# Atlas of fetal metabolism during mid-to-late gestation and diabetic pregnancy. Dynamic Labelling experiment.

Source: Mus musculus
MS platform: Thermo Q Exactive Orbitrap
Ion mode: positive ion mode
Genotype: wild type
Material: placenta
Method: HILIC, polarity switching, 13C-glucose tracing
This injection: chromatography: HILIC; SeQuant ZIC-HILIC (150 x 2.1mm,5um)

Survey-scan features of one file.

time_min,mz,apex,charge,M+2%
22.71,137.060,3.4e3,-,-
22.71,146.925,3.0e3,-,-
22.71,88.022,3.0e3,-,-
22.76,102.055,3.6e4,-,-
22.76,545.997,1.0e4,-,-
22.76,152.070,3.4e3,-,-
22.76,206.025,2.9e3,-,-
22.82,280.121,1.3e4,-,-
22.82,154.053,5.3e3,-,-
22.87,79.019,1.1e4,-,-
22.87,663.966,4.9e3,-,-
22.93,234.917,2.7e4,-,-
22.93,274.910,1.3e4,-,-
22.98,406.221,3.4e4,-,-
22.98,421.172,2.2e4,-,-
22.98,318.938,1.7e4,-,-
22.98,195.123,1.5e4,-,-
22.98,244.932,1.3e4,-,-
22.98,335.157,1.3e4,-,-
22.98,227.102,1.0e4,-,-
22.98,278.903,7.8e3,-,-
22.98,215.164,7.6e3,-,-
23.04,275.258,1.2e5,-,-
23.04,294.206,1.1e5,-,-
23.04,314.305,1.1e5,-,-
23.04,400.243,9.8e4,1,-
23.04,318.300,9.7e4,-,-
23.04,286.273,9.5e4,-,-
23.04,279.159,9.3e4,-,-
23.04,212.164,9.3e4,-,-
23.04,222.148,9.0e4,-,-
23.04,203.107,6.7e4,-,-
23.04,319.284,5.6e4,-,-
23.04,283.165,5.6e4,-,-
23.04,258.242,5.5e4,-,-
23.04,177.127,5.4e4,-,-
23.04,340.320,5.1e4,-,-
23.04,259.169,4.7e4,-,-
23.04,296.258,4.7e4,-,-
23.04,199.169,4.6e4,-,-
23.04,199.144,3.9e4,-,-
23.04,233.190,3.8e4,-,-
23.04,163.075,3.8e4,-,-
23.04,217.158,3.7e4,-,-
23.04,335.196,3.7e4,-,-
23.04,107.071,3.5e4,-,-
23.04,177.054,3.5e4,-,-
23.04,415.210,3.4e4,-,-
23.04,243.149,3.4e4,-,-
23.04,298.273,3.4e4,-,-
23.04,111.117,2.8e4,-,-
23.04,297.159,2.6e4,-,-
23.04,248.200,2.6e4,-,-
23.04,195.138,2.5e4,-,-
23.04,327.007,2.4e4,-,-
23.04,149.132,2.3e4,-,-
23.04,370.233,2.3e4,-,-
23.04,262.237,2.2e4,-,-
23.04,315.252,2.2e4,-,-
23.04,227.200,2.2e4,-,-
23.04,151.096,2.1e4,-,-
23.04,328.201,2.1e4,-,-
23.04,121.101,2.0e4,-,-
23.04,135.117,1.9e4,-,-
23.04,249.185,1.9e4,-,-
23.04,329.004,1.9e4,-,-
23.04,186.149,1.8e4,-,-
23.04,221.117,1.8e4,-,-
23.04,139.112,1.8e4,-,-
23.04,133.101,1.7e4,-,-
23.04,255.231,1.7e4,-,-
23.04,127.112,1.7e4,-,-
23.04,336.180,1.6e4,-,-
23.04,156.077,1.6e4,-,-
23.04,183.138,1.6e4,-,-
23.04,304.899,1.6e4,-,-
23.04,277.179,1.5e4,-,-
23.04,240.196,1.5e4,-,-
23.04,89.060,1.5e4,-,-
23.04,158.117,1.5e4,-,-
23.04,165.127,1.5e4,-,-
23.04,257.164,1.4e4,-,-
23.04,213.184,1.3e4,-,-
23.04,291.170,1.2e4,-,-
23.04,151.112,1.2e4,-,-
23.04,181.122,1.2e4,-,-
23.04,299.258,1.2e4,-,-
23.04,93.070,1.2e4,-,-
23.04,153.127,1.1e4,-,-
23.04,198.149,1.1e4,-,-
23.04,98.985,1.1e4,-,-
23.04,171.101,1.0e4,-,-
23.04,240.170,1.0e4,-,-
23.04,143.107,9.1e3,-,-
23.04,121.065,8.9e3,-,-
23.04,157.086,8.3e3,-,-
23.04,285.180,7.7e3,-,-
23.04,194.137,7.6e3,-,-
23.04,149.096,7.4e3,-,-
23.04,168.102,6.4e3,-,-
23.09,158.154,8.8e4,-,-
23.09,238.180,8.8e4,-,-
23.09,211.169,8.3e4,-,-
23.09,193.159,8.0e4,-,-
23.09,117.070,7.0e4,-,-
23.09,278.211,6.1e4,-,-
23.09,196.169,5.8e4,-,-
23.09,166.086,5.5e4,-,-
23.09,254.247,5.5e4,-,-
23.09,175.148,5.4e4,-,-
23.09,170.117,5.2e4,-,-
23.09,197.128,5.1e4,-,-
23.09,200.164,4.9e4,-,-
23.09,153.091,4.9e4,-,-
23.09,214.180,4.3e4,-,-
23.09,119.086,4.1e4,-,-
23.09,137.096,4.1e4,-,-
23.09,168.138,3.8e4,-,-
23.09,198.185,3.8e4,-,-
23.09,272.258,3.8e4,-,-
23.09,336.325,3.4e4,-,-
23.09,186.185,3.4e4,-,-
23.09,209.165,3.4e4,-,-
23.09,142.123,3.3e4,-,-
23.09,154.122,3.3e4,-,-
23.09,327.077,3.3e4,-,-
23.09,224.200,3.3e4,-,-
23.09,250.178,3.2e4,-,-
23.09,135.080,3.2e4,-,-
23.09,226.180,2.9e4,-,-
23.09,190.050,2.8e4,-,-
23.09,107.049,2.8e4,-,-
23.09,197.153,2.8e4,-,-
23.09,194.154,2.6e4,-,-
23.09,123.117,2.6e4,-,-
23.09,156.138,2.6e4,-,-
23.09,125.096,2.4e4,-,-
23.09,256.227,2.4e4,-,-
23.09,235.180,2.3e4,-,-
23.09,275.175,2.2e4,-,-
23.09,208.169,2.2e4,-,-
23.09,236.164,2.1e4,-,-
23.09,180.102,2.1e4,-,-
23.09,269.185,2.0e4,-,-
23.09,107.086,2.0e4,-,-
23.09,111.081,2.0e4,-,-
23.09,182.117,1.9e4,-,-
23.09,142.159,1.9e4,-,-
23.09,254.174,1.8e4,-,-
23.09,152.107,1.8e4,-,-
23.09,141.091,1.8e4,-,-
23.09,261.159,1.7e4,-,-
23.09,209.154,1.6e4,-,-
23.09,184.169,1.4e4,-,-
23.09,112.076,1.4e4,-,-
23.09,382.876,1.4e4,-,-
23.09,230.247,1.4e4,-,-
23.09,251.200,1.3e4,-,-
23.09,121.028,1.3e4,-,-
23.09,81.070,1.3e4,-,-
23.09,170.154,1.3e4,-,-
23.09,165.102,1.2e4,-,-
23.09,137.132,1.1e4,-,-
23.09,169.122,1.1e4,-,-
23.09,229.180,1.1e4,-,-
23.09,138.091,1.1e4,-,-
23.09,223.169,1.1e4,-,-
23.09,124.112,1.0e4,-,-
23.09,156.102,1.0e4,-,-
23.09,222.076,1.0e4,-,-
23.09,105.070,1.0e4,-,-
23.09,280.983,9.6e3,-,-
23.09,212.127,9.3e3,-,-
23.09,126.055,9.1e3,-,-
23.09,313.983,8.7e3,-,-
23.09,184.133,8.2e3,-,-
23.09,138.055,7.6e3,-,-
23.14,282.278,1.1e5,1,-
23.14,237.196,1.1e5,1,-
23.14,247.180,9.2e4,-,-
23.14,95.086,8.5e4,-,-
23.14,200.201,7.9e4,-,-
23.14,228.232,7.8e4,-,-
23.14,210.185,7.2e4,-,-
23.14,172.169,6.2e4,-,-
23.14,310.310,5.3e4,-,-
23.14,321.314,3.6e4,-,-
23.14,125.071,3.5e4,-,-
23.14,249.196,3.4e4,-,-
23.14,220.169,3.2e4,-,-
23.14,284.294,3.0e4,-,-
23.14,222.185,2.9e4,-,-
23.14,144.138,2.5e4,-,-
23.14,280.169,2.2e4,-,-
23.14,225.196,2.1e4,-,-
23.14,227.211,2.1e4,-,-
23.14,169.133,2.0e4,-,-
23.14,396.915,1.7e4,-,-
23.14,209.060,1.7e4,-,-
23.14,98.060,1.6e4,-,-
23.14,151.086,1.4e4,-,-
23.14,191.179,9.3e3,-,-
23.14,322.910,7.8e3,-,-
23.14,153.066,5.0e3,-,-
23.20,122.096,6.7e4,-,-
23.20,112.108,2.7e4,-,-
23.20,166.122,2.0e4,-,-
23.25,125.107,6.3e4,-,-
23.25,181.170,3.5e4,-,-
23.25,112.109,1.9e4,-,-
23.25,123.964,1.7e4,-,-
23.25,103.956,1.6e4,-,-
23.25,167.154,1.5e4,-,-
23.25,391.960,1.4e4,-,-
23.25,195.185,1.4e4,-,-
23.25,685.434,1.2e4,1,-
23.25,153.138,1.0e4,-,-
23.25,105.954,7.3e3,-,-
23.25,335.944,6.0e3,-,-
23.31,246.242,1.0e5,1,-
23.31,130.159,6.4e4,-,-
23.31,274.273,5.7e4,-,-
23.31,158.096,2.1e4,-,-
23.31,341.352,2.0e4,-,-
23.31,369.383,1.9e4,1,-
23.31,198.091,1.5e4,-,-
23.31,144.081,1.4e4,-,-
23.31,205.133,1.2e4,-,-
23.31,73.716,1.1e4,-,-
23.31,708.510,9.7e3,1,-
23.31,662.498,7.5e3,-,-
23.31,75.608,5.6e3,-,-
23.31,295.972,5.6e3,-,-
23.36,218.211,4.8e4,-,-
23.36,121.966,3.2e4,-,-
23.36,313.321,2.4e4,1,-
23.36,766.515,1.0e4,-,-
23.36,833.556,6.8e3,-,-
23.36,701.407,4.5e3,-,-
23.42,145.076,1.7e4,-,-
23.42,285.289,1.1e4,-,-
23.42,194.997,4.4e3,-,-
23.42,132.065,4.4e3,-,-
23.47,88.076,1.1e5,-,-
23.47,513.944,5.0e3,-,-
23.47,89.071,4.1e3,-,-
23.53,512.503,4.9e3,-,-
23.53,137.025,3.1e3,-,-
23.58,647.457,1.1e4,1,-
23.58,90.055,3.8e3,-,-
23.58,252.048,3.4e3,-,-
23.58,318.154,2.9e3,-,-
23.63,313.284,1.2e4,-,-
23.63,207.185,8.9e3,-,-
23.63,387.161,4.7e3,-,-
23.63,540.534,4.6e3,-,-
23.63,392.959,3.7e3,-,-
23.63,148.060,3.6e3,-,-
23.63,258.279,3.6e3,-,-
23.63,126.103,3.4e3,-,-
23.63,83.086,3.3e3,-,-
23.63,162.076,3.3e3,-,-
23.75,154.053,5.1e3,-,-
23.75,328.295,4.0e3,-,-
23.75,218.102,2.7e3,-,-
23.80,112.108,2.6e4,-,-
23.80,212.105,1.5e4,-,-
23.80,504.860,3.3e3,-,-
23.80,113.096,3.1e3,-,-
23.80,304.925,3.1e3,-,-
23.80,96.080,2.7e3,-,-
23.86,413.012,3.8e4,1,72
23.86,449.000,6.1e3,-,-
23.86,147.117,2.8e3,-,-
23.86,157.122,2.5e3,-,-
23.91,112.108,3.2e4,-,-
23.91,446.999,8.1e3,-,-
23.91,328.201,3.5e3,-,-
23.91,241.216,3.1e3,-,-
23.91,144.979,2.4e3,-,-
23.97,242.284,5.4e3,-,-
23.97,115.964,4.9e3,-,-
23.97,495.933,4.6e3,-,-
23.97,318.299,2.9e3,-,-
23.97,249.184,2.8e3,-,-
23.97,417.956,2.6e3,-,-
24.02,214.984,3.6e3,-,-
24.02,296.258,3.1e3,-,-
24.02,130.032,2.9e3,-,-
24.02,149.096,2.8e3,-,-
24.08,340.320,3.0e3,-,-
24.08,461.946,2.3e3,-,-
24.13,500.888,4.6e3,-,-
24.13,282.206,4.5e3,-,-
24.13,251.200,3.1e3,-,-
24.13,224.128,3.0e3,-,-
24.13,73.065,2.7e3,-,-
24.19,165.991,4.3e3,-,-
24.19,132.077,4.2e3,-,-
24.19,220.182,3.8e3,-,-
24.19,165.091,3.0e3,-,-
24.19,295.165,2.4e3,-,-
24.24,327.336,4.5e3,-,-
24.24,120.056,3.4e3,-,-
24.24,178.986,3.3e3,-,-
24.24,148.112,2.9e3,-,-
24.24,348.906,2.7e3,-,-
24.24,192.138,2.6e3,-,-
24.30,112.119,7.4e3,-,-
24.30,280.162,2.9e3,-,-
24.36,355.367,4.9e3,-,-
24.36,253.179,3.7e3,-,-
24.36,96.045,2.9e3,-,-
24.41,134.071,2.9e3,-,-
24.46,304.925,2.9e3,-,-
24.46,141.066,2.8e3,-,-
24.46,83.086,2.7e3,-,-
24.46,108.045,2.5e3,-,-
24.46,201.123,2.5e3,-,-
24.52,99.081,3.8e3,-,-
24.52,96.079,2.9e3,-,-
24.57,95.086,9.3e4,-,-
24.57,163.039,3.1e3,-,-
24.57,253.154,3.1e3,-,-
24.63,315.300,3.1e3,-,-
24.63,121.065,2.8e3,-,-
24.69,99.092,3.8e3,-,-
24.69,277.179,2.9e3,-,-
24.69,163.148,2.9e3,-,-
24.74,112.125,5.1e3,-,-
24.74,149.096,3.2e3,-,-
24.74,113.111,3.1e3,-,-
24.74,81.026,3.0e3,-,-
24.80,212.105,1.4e4,-,-
24.80,112.100,5.3e3,-,-
24.80,222.112,3.1e3,-,-
24.85,251.200,3.0e3,-,-
24.85,150.091,2.9e3,-,-
24.91,141.138,4.6e3,-,-
24.91,182.117,3.3e3,-,-
24.91,155.118,3.2e3,-,-
24.91,328.201,3.1e3,-,-
24.91,340.320,3.0e3,-,-
24.91,270.278,2.7e3,-,-
24.96,95.061,6.4e4,-,-
24.96,113.096,3.4e3,-,-
24.96,195.113,3.0e3,-,-
24.96,224.128,2.7e3,-,-
25.02,299.305,4.5e3,-,-
25.02,284.196,3.2e3,-,-
25.02,409.213,3.1e3,-,-
25.02,438.178,2.7e3,-,-
25.02,168.113,2.5e3,-,-
25.08,112.108,4.0e4,-,-
25.08,212.127,3.0e3,-,-
25.13,188.128,3.6e3,-,-
25.13,141.066,3.3e3,-,-
25.19,238.154,3.6e3,-,-
25.19,416.027,3.1e3,-,-
25.19,123.067,3.0e3,-,-
25.25,230.247,3.3e4,1,-
25.25,212.105,1.6e4,-,-
25.25,185.128,3.2e3,-,-
25.30,304.299,6.5e3,-,-
25.30,227.091,3.1e3,-,-
25.30,120.081,3.1e3,-,-
25.30,170.081,3.0e3,-,-
25.30,313.982,2.9e3,-,-
25.30,174.112,2.8e3,-,-
25.30,159.076,2.4e3,-,-
25.35,394.188,3.4e3,-,-
25.35,246.242,3.1e3,-,-
25.35,121.028,3.1e3,-,-
25.35,130.065,2.8e3,-,-
25.35,252.997,2.7e3,-,-
25.41,284.168,3.5e3,-,-
25.47,482.404,3.3e3,-,-
25.47,295.165,3.1e3,-,-
25.47,130.032,3.0e3,-,-
25.47,72.045,2.6e3,-,-
25.52,141.113,1.5e4,-,-
25.52,137.025,4.2e3,-,-
25.52,271.226,3.2e3,-,-
25.52,202.107,3.2e3,-,-
25.52,253.216,3.2e3,-,-
25.52,199.107,3.1e3,-,-
25.52,146.081,2.5e3,-,-
25.58,394.045,4.3e3,-,-
25.58,224.091,3.4e3,-,-
25.58,257.164,3.2e3,-,-
25.58,382.199,2.6e3,-,-
25.58,177.091,2.6e3,-,-
25.63,385.222,2.8e3,-,-
25.63,275.258,2.6e3,-,-
25.63,168.065,2.3e3,-,-
25.69,202.216,1.9e4,-,-
25.69,152.070,4.1e3,-,-
25.69,504.860,3.0e3,-,-
25.69,169.072,3.0e3,-,-
25.69,132.077,3.0e3,-,-
